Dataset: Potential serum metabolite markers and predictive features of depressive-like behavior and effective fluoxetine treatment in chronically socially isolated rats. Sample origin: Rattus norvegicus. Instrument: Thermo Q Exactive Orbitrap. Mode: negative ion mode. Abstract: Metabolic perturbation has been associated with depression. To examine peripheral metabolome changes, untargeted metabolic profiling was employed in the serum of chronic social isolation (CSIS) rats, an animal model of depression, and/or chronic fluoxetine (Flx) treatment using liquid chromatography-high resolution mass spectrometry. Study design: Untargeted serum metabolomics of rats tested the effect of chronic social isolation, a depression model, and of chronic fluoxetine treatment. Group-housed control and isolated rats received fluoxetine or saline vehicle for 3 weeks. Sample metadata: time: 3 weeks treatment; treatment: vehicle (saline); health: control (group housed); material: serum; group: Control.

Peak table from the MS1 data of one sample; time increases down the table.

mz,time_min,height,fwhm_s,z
140.011,4.41,1.1e5,13,-
249.063,4.41,1.1e5,13,-
317.070,4.41,5.8e4,30,1
231.099,4.41,4.7e4,20,-
183.017,4.41,3.8e4,13,-
215.043,4.41,3.6e4,13,-
341.117,4.41,3.6e4,20,-
461.097,4.41,2.7e4,43,-
343.140,4.41,1.8e4,49,-
297.091,4.41,1.7e4,13,-
146.984,4.41,1.3e4,20,-
507.223,4.41,1.2e4,13,-
310.931,4.41,9.7e3,20,-
227.998,4.46,1.8e5,16,-
297.119,4.46,1.0e5,13,-
335.135,4.46,5.7e4,16,-
377.145,4.46,3.8e4,16,-
287.090,4.46,3.6e4,13,-
166.052,4.46,3.5e4,62,-
405.213,4.46,3.5e4,26,-
245.114,4.46,2.8e4,16,-
392.048,4.46,2.5e4,23,-
195.034,4.46,1.6e4,66,-
390.068,4.52,2.2e5,16,1
176.057,4.52,1.8e5,20,1
246.008,4.52,1.1e5,16,-
363.049,4.52,7.4e4,13,-
188.950,4.52,7.1e4,49,-
711.300,4.52,6.9e4,16,-
199.038,4.52,6.1e4,16,-
151.041,4.52,5.5e4,20,-
611.111,4.52,4.8e4,26,-
581.333,4.52,4.7e4,16,-
89.016,4.52,4.7e4,62,-
303.018,4.52,4.5e4,16,-
261.078,4.52,4.1e4,49,-
429.991,4.52,3.7e4,13,-
138.032,4.52,3.7e4,53,-
225.986,4.52,3.7e4,20,-
270.109,4.52,2.7e4,26,-
409.023,4.52,2.6e4,29,-
253.093,4.52,2.4e4,36,-
134.001,4.52,2.3e4,194,-
503.104,4.52,2.2e4,13,-
365.046,4.52,2.1e4,13,-
511.255,4.52,2.0e4,39,-
211.029,4.52,1.9e4,16,-
273.042,4.52,1.9e4,43,-
201.036,4.52,1.8e4,30,-
613.108,4.52,1.6e4,26,-
130.024,4.52,1.1e4,82,-
161.023,4.52,1.0e4,30,-
86.000,4.57,3.5e5,33,-
496.274,4.57,3.2e5,26,1
203.038,4.57,3.2e5,39,-
129.057,4.57,2.4e5,36,-
75.009,4.57,1.9e5,89,-
197.809,4.57,1.3e5,43,-
71.014,4.57,1.1e5,26,-
136.893,4.57,1.1e5,20,1
677.105,4.57,1.1e5,16,1
160.843,4.57,7.7e4,20,-
162.840,4.57,7.2e4,26,-
209.067,4.57,7.2e4,43,-
199.806,4.57,6.5e4,39,-
267.072,4.57,6.3e4,16,-
93.010,4.57,5.9e4,52,-
447.997,4.57,5.4e4,23,-
80.965,4.57,4.5e4,16,-
180.880,4.57,4.3e4,20,-
135.896,4.57,3.8e4,26,-
212.086,4.57,3.5e4,13,-
794.343,4.57,3.3e4,16,-
548.144,4.57,3.0e4,13,-
276.018,4.57,2.7e4,23,-
718.521,4.57,2.4e4,23,-
145.015,4.57,2.1e4,43,-
232.051,4.57,1.8e4,30,-
132.901,4.57,1.7e4,33,-
181.019,4.57,1.6e4,13,-
84.991,4.57,1.5e4,23,-
141.869,4.57,1.4e4,33,-
389.066,4.57,1.3e4,16,-
211.966,4.57,1.3e4,16,-
68.014,4.57,1.0e4,56,-
130.088,4.57,9.8e3,36,-
433.098,4.57,9.0e3,26,-
132.047,4.63,1.7e5,20,-
213.002,4.63,1.3e5,23,-
79.957,4.63,1.1e5,20,-
205.072,4.63,7.2e4,23,-
279.990,4.63,4.1e4,23,-
483.119,4.63,3.4e4,16,-
164.837,4.63,2.6e4,23,-
297.153,4.63,9.0e3,39,-
672.075,4.68,4.3e5,16,1
229.977,4.68,3.7e5,23,1
134.896,4.68,2.9e5,23,-
291.959,4.68,2.5e5,16,1
211.995,4.68,2.0e5,23,-
655.048,4.68,1.3e5,16,1
442.038,4.68,1.3e5,20,1
79.957,4.68,9.9e4,23,-
638.022,4.68,4.6e4,16,-
388.034,4.68,4.1e4,20,-
491.080,4.68,3.9e4,16,-
212.020,4.68,3.7e4,16,-
211.920,4.68,3.4e4,20,-
211.987,4.68,2.9e4,20,-
470.070,4.68,2.8e4,20,-
79.955,4.68,2.6e4,23,-
310.115,4.68,2.5e4,16,-
150.020,4.68,2.1e4,16,-
327.044,4.68,1.9e4,16,-
660.004,4.68,1.8e4,13,-
442.986,4.68,1.8e4,13,-
658.012,4.68,1.8e4,13,-
360.039,4.68,1.4e4,20,-
283.130,4.68,1.3e4,20,-
141.925,4.68,1.2e4,49,-
127.041,4.68,9.6e3,33,-
563.055,4.74,5.7e5,13,1
446.994,4.74,3.2e5,23,-
709.284,4.74,9.6e4,23,1
202.041,4.74,8.7e4,33,-
108.047,4.74,5.7e4,23,-
115.016,4.74,5.1e4,13,-
152.036,4.74,5.1e4,20,-
445.001,4.74,4.5e4,16,-
150.999,4.74,4.4e4,350,-
233.048,4.74,4.2e4,33,-
677.031,4.74,4.0e4,20,-
462.968,4.74,3.9e4,20,-
329.103,4.74,3.7e4,13,-
380.175,4.74,3.5e4,72,-
242.013,4.74,2.7e4,20,-
542.112,4.74,2.7e4,13,-
448.989,4.74,2.4e4,20,-
498.101,4.74,2.2e4,16,-
340.011,4.74,2.1e4,20,-
204.041,4.74,2.0e4,36,-
89.007,4.74,1.9e4,30,-
398.936,4.74,1.9e4,23,-
347.985,4.74,1.7e4,23,-
119.026,4.74,1.6e4,75,-
239.002,4.74,1.5e4,23,-
276.985,4.74,1.4e4,20,-
179.883,4.74,1.2e4,16,-
212.033,4.74,1.2e4,16,-
464.966,4.74,1.1e4,16,-
187.943,4.74,1.1e4,52,-
296.980,4.79,8.3e4,20,-
133.052,4.79,7.6e4,36,-
350.045,4.79,6.4e4,13,-
93.047,4.79,6.4e4,13,-
219.032,4.79,5.9e4,30,-
269.961,4.79,4.7e4,30,-
278.070,4.79,3.2e4,36,-
106.982,4.79,3.2e4,16,-
466.983,4.79,2.6e4,13,-
218.036,4.79,1.2e4,36,-
361.150,4.79,1.2e4,33,-
164.066,4.79,8.5e3,36,-
299.077,4.85,7.0e4,23,-
246.992,4.85,6.8e4,23,-
206.013,4.85,4.5e4,16,-
387.050,4.85,3.5e4,23,-
554.316,4.85,3.1e4,20,-
244.028,4.85,1.9e4,16,-
410.016,4.85,1.7e4,16,-
341.087,4.85,1.1e4,20,-
115.005,4.90,1.8e5,20,-
173.057,4.90,5.0e4,30,-
531.151,4.90,2.6e4,17,-
567.318,4.90,2.4e4,26,-
277.083,4.90,1.9e4,17,-
332.037,4.90,1.3e4,13,-
174.078,4.90,1.0e4,26,-
218.067,4.96,1.6e5,23,-
130.052,4.96,1.2e5,30,-
294.102,4.96,5.6e4,23,-
293.124,4.96,2.7e4,46,-
375.194,4.96,2.3e4,23,-
358.955,4.96,2.0e4,17,-
461.097,4.96,1.7e4,20,-
352.143,4.96,1.2e4,23,-
103.041,5.01,3.4e5,17,-
134.048,5.01,2.4e5,20,-
129.057,5.01,1.9e5,26,-
71.014,5.01,1.5e5,13,-
254.968,5.01,1.4e5,20,-
178.881,5.01,1.3e5,13,-
195.811,5.01,1.1e5,53,-
89.003,5.01,6.7e4,56,-
220.977,5.01,5.8e4,20,-
259.018,5.01,5.8e4,20,-
180.880,5.01,4.8e4,20,-
248.078,5.01,3.0e4,26,-
114.021,5.01,2.5e4,46,-
254.874,5.01,2.4e4,23,-
531.853,5.01,2.4e4,20,-
258.982,5.01,2.0e4,16,-
439.161,5.01,1.9e4,20,-
260.002,5.01,1.9e4,26,-
118.017,5.01,1.8e4,221,-
105.024,5.01,1.5e4,30,-
595.385,5.01,1.2e4,16,-
217.033,5.01,1.1e4,26,-
147.067,5.01,9.9e3,33,-
99.046,5.01,9.6e3,26,-
230.997,5.07,4.2e5,20,1
185.023,5.07,2.0e5,33,-
195.052,5.07,1.5e5,63,-
323.071,5.07,1.3e5,20,1
188.003,5.07,1.0e5,20,-
176.018,5.07,9.8e4,20,-
63.747,5.07,7.2e4,20,-
187.020,5.07,6.6e4,30,-
553.302,5.07,6.4e4,23,1
131.036,5.07,5.9e4,36,-
239.078,5.07,5.8e4,23,-
162.979,5.07,2.7e4,50,-
386.066,5.07,2.6e4,23,-
339.959,5.07,2.3e4,13,-
162.024,5.07,2.1e4,20,-
262.062,5.07,1.9e4,13,-
305.060,5.07,1.6e4,16,-
201.803,5.07,1.3e4,53,-
197.007,5.07,1.1e4,30,-
116.008,5.07,1.1e4,40,-
146.967,5.12,7.7e4,40,-
200.003,5.12,4.4e4,16,-
212.042,5.12,3.7e4,26,-
189.998,5.12,3.1e4,43,-
94.926,5.12,2.4e4,40,-
333.031,5.12,2.3e4,16,-
372.178,5.12,2.0e4,30,-
232.083,5.12,1.7e4,23,-
252.979,5.12,1.6e4,16,-
168.982,5.12,1.1e4,16,-
417.177,5.12,9.0e3,36,-
335.110,5.18,2.4e5,13,1
351.105,5.18,1.3e5,13,1
157.028,5.18,1.2e5,13,-
433.158,5.18,7.2e4,13,-
458.088,5.18,5.3e4,13,-
305.033,5.18,4.2e4,20,-
127.052,5.18,3.2e4,13,-
365.121,5.18,2.8e4,13,-
155.047,5.18,2.2e4,23,-
156.031,5.18,2.1e4,26,-
421.110,5.18,2.0e4,13,-
378.159,5.18,2.0e4,46,-
348.112,5.18,2.0e4,26,-
112.042,5.18,1.8e4,20,-
96.961,5.18,1.8e4,33,-
143.084,5.18,1.5e4,20,-
325.096,5.18,1.5e4,46,-
232.007,5.18,1.5e4,26,-
89.008,5.18,1.3e4,33,-
247.028,5.18,1.3e4,13,-
277.074,5.18,1.2e4,36,-
188.070,5.18,1.2e4,17,-
359.090,5.18,1.0e4,13,-
858.522,5.18,9.1e3,23,-
245.114,5.23,3.1e5,20,1
167.057,5.23,1.8e5,17,-
235.063,5.23,1.1e5,17,-
250.068,5.23,1.1e5,20,-
132.031,5.23,9.9e4,23,-
265.083,5.23,8.4e4,16,-
119.948,5.23,5.9e4,37,-
145.063,5.23,5.8e4,23,-
218.072,5.23,4.9e4,17,-
272.050,5.23,4.5e4,20,-
125.073,5.23,3.9e4,26,-
308.109,5.23,3.7e4,17,-
169.063,5.23,2.7e4,13,-
204.052,5.23,2.7e4,33,-
255.088,5.23,2.3e4,30,-
230.067,5.23,1.9e4,20,-
236.060,5.23,1.9e4,20,-
225.047,5.23,1.6e4,13,-
133.015,5.23,1.6e4,33,-
173.008,5.23,1.5e4,33,-
339.054,5.23,1.5e4,20,-
102.021,5.23,1.3e4,30,-
262.075,5.23,1.3e4,17,-
84.991,5.23,1.1e4,43,-
112.989,5.23,1.1e4,33,-
185.013,5.28,2.5e5,20,-
219.069,5.28,1.8e5,17,1
159.025,5.28,7.6e4,17,-
211.083,5.28,4.9e4,27,-
223.050,5.28,3.8e4,17,-
438.127,5.28,3.1e4,20,-
421.136,5.28,2.7e4,23,-
269.114,5.28,2.2e4,30,-
153.020,5.28,1.9e4,17,-
187.008,5.28,1.6e4,30,-
204.945,5.28,1.3e4,86,-
92.008,5.28,1.2e4,40,-
86.000,5.34,3.3e5,27,-
66.010,5.34,1.4e5,92,-
411.108,5.34,5.7e4,20,-
234.008,5.34,4.1e4,13,-
154.016,5.34,3.3e4,33,-
121.945,5.34,1.9e4,36,-
122.977,5.40,2.5e5,83,-
247.063,5.40,5.9e4,17,-
337.039,5.40,5.0e4,30,-
92.929,5.40,3.8e4,33,-
263.058,5.40,2.9e4,36,-
539.285,5.40,2.1e4,20,-
204.088,5.40,1.8e4,109,-
189.859,5.40,1.6e4,37,-
102.958,5.40,1.6e4,56,-
263.078,5.40,1.5e4,30,-
117.930,5.40,1.5e4,93,-
165.907,5.40,1.3e4,46,-
182.998,5.40,1.2e4,13,-
146.984,5.40,1.2e4,36,-
204.071,5.40,1.1e4,60,-
71.014,5.45,1.5e5,43,-
521.072,5.45,9.8e4,17,-
431.142,5.45,8.8e4,20,-
197.046,5.45,7.6e4,23,-
341.080,5.45,4.1e4,20,-
307.969,5.45,4.1e4,20,-
456.072,5.45,3.9e4,13,-
148.042,5.45,3.2e4,23,-
357.075,5.45,3.1e4,20,-
291.098,5.45,2.6e4,13,-
164.837,5.45,2.3e4,43,-
123.010,5.45,2.2e4,17,-
294.065,5.45,2.1e4,20,-
376.100,5.45,1.7e4,17,-
124.973,5.45,1.5e4,50,-
120.998,5.45,1.4e4,20,-
111.021,5.51,3.1e5,20,-
110.026,5.51,2.9e5,17,-
230.115,5.51,2.9e5,20,1
487.132,5.51,2.3e5,13,-
200.057,5.51,1.7e5,17,-
472.066,5.51,1.6e5,17,1
331.078,5.51,1.5e5,17,1
419.094,5.51,1.5e5,20,1
363.105,5.51,1.4e5,17,1
523.108,5.51,1.2e5,13,-
140.037,5.51,1.1e5,17,-
152.036,5.51,1.1e5,17,-
122.026,5.51,8.8e4,17,-
406.963,5.51,8.3e4,20,-
404.966,5.51,8.1e4,20,-
160.843,5.51,7.7e4,27,-
244.060,5.51,7.1e4,17,-
390.098,5.51,6.0e4,13,-
367.045,5.51,5.5e4,20,-
474.185,5.51,5.1e4,13,-
391.100,5.51,4.9e4,20,-
280.950,5.51,4.7e4,20,-
359.073,5.51,4.5e4,17,-
365.066,5.51,4.4e4,13,-
371.005,5.51,3.9e4,17,-
571.142,5.51,3.9e4,17,-
206.050,5.51,3.7e4,27,-
293.110,5.51,3.6e4,20,-
280.036,5.51,3.4e4,17,-
468.973,5.51,3.2e4,13,-
60.767,5.51,3.1e4,17,-
373.002,5.51,3.0e4,17,-
82.030,5.51,3.0e4,27,-
372.104,5.51,2.8e4,13,-
454.113,5.51,2.6e4,17,-
124.042,5.51,2.6e4,13,-
408.961,5.51,2.5e4,13,-
357.055,5.51,2.5e4,17,-
182.023,5.51,2.5e4,20,-
555.238,5.51,2.2e4,13,-
430.110,5.51,2.1e4,13,-
69.761,5.51,2.0e4,13,-
141.869,5.51,1.9e4,20,-
187.862,5.51,1.9e4,30,-
361.088,5.51,1.9e4,30,-
153.032,5.51,1.8e4,66,-
360.998,5.51,1.8e4,17,-
581.109,5.51,1.6e4,13,-
127.016,5.51,1.5e4,30,-
124.016,5.51,1.5e4,53,-
187.110,5.51,1.4e4,17,-
257.820,5.51,1.4e4,20,-
282.947,5.51,1.3e4,13,-
138.972,5.51,1.2e4,37,-
189.951,5.51,8.7e3,33,-
375.130,5.56,1.7e5,17,1
162.840,5.56,9.1e4,23,-
244.029,5.56,6.4e4,23,-
318.021,5.56,6.1e4,17,-
311.050,5.56,5.6e4,17,-
505.077,5.56,5.2e4,17,-
